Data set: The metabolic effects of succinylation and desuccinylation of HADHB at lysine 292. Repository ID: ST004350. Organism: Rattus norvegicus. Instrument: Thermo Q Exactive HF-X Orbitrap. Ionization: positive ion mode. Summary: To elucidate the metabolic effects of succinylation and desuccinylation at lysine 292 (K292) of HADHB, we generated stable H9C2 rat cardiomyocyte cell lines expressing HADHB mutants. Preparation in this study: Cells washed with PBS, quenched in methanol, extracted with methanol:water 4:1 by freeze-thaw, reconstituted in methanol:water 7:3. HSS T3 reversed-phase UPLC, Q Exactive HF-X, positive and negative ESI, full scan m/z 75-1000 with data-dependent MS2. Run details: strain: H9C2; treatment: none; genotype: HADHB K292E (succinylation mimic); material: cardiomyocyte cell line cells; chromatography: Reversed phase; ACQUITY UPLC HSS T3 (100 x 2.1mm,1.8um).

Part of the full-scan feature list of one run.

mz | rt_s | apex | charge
315.1074 | 241 | 4.6e6 | -
754.3693 | 241 | 2.1e6 | -
862.2741 | 241 | 1.9e6 | -
732.3853 | 241 | 1.7e6 | -
271.1155 | 241 | 8.7e5 | -
684.1981 | 241 | 8.2e5 | -
306.1698 | 241 | 7.9e5 | -
149.0962 | 241 | 7.9e5 | -
187.0647 | 241 | 6.6e5 | -
217.1064 | 242 | 5.3e6 | -
239.0896 | 242 | 3.4e6 | -
732.5910 | 242 | 3.1e6 | -
211.1333 | 242 | 2.7e6 | -
299.1492 | 242 | 2.5e6 | -
630.3601 | 242 | 2.3e6 | 2
135.0807 | 242 | 2.3e6 | -
733.1851 | 242 | 1.7e6 | -
251.1261 | 242 | 1.4e6 | -
861.9902 | 242 | 1.4e6 | -
234.1339 | 242 | 1.4e6 | -
193.1227 | 242 | 1.2e6 | -
321.1309 | 242 | 1.0e6 | -
135.0439 | 242 | 7.3e5 | -
155.0705 | 242 | 6.7e5 | -
89.0087 | 242 | 6.7e5 | -
732.7801 | 243 | 2.2e6 | -
732.9848 | 243 | 2.0e6 | -
508.3004 | 243 | 1.9e6 | -
246.1705 | 243 | 1.4e6 | -
604.2195 | 243 | 9.6e5 | -
537.1658 | 243 | 7.8e5 | -
114.0737 | 243 | 7.4e5 | -
293.1854 | 243 | 6.9e5 | -
882.8912 | 243 | 7.0e6 | 2
234.1491 | 243 | 1.8e6 | -
317.1892 | 243 | 1.6e6 | -
229.1429 | 243 | 9.0e5 | -
882.4341 | 244 | 8.9e5 | -
174.1856 | 245 | 1.8e6 | -
762.1815 | 245 | 1.3e6 | -
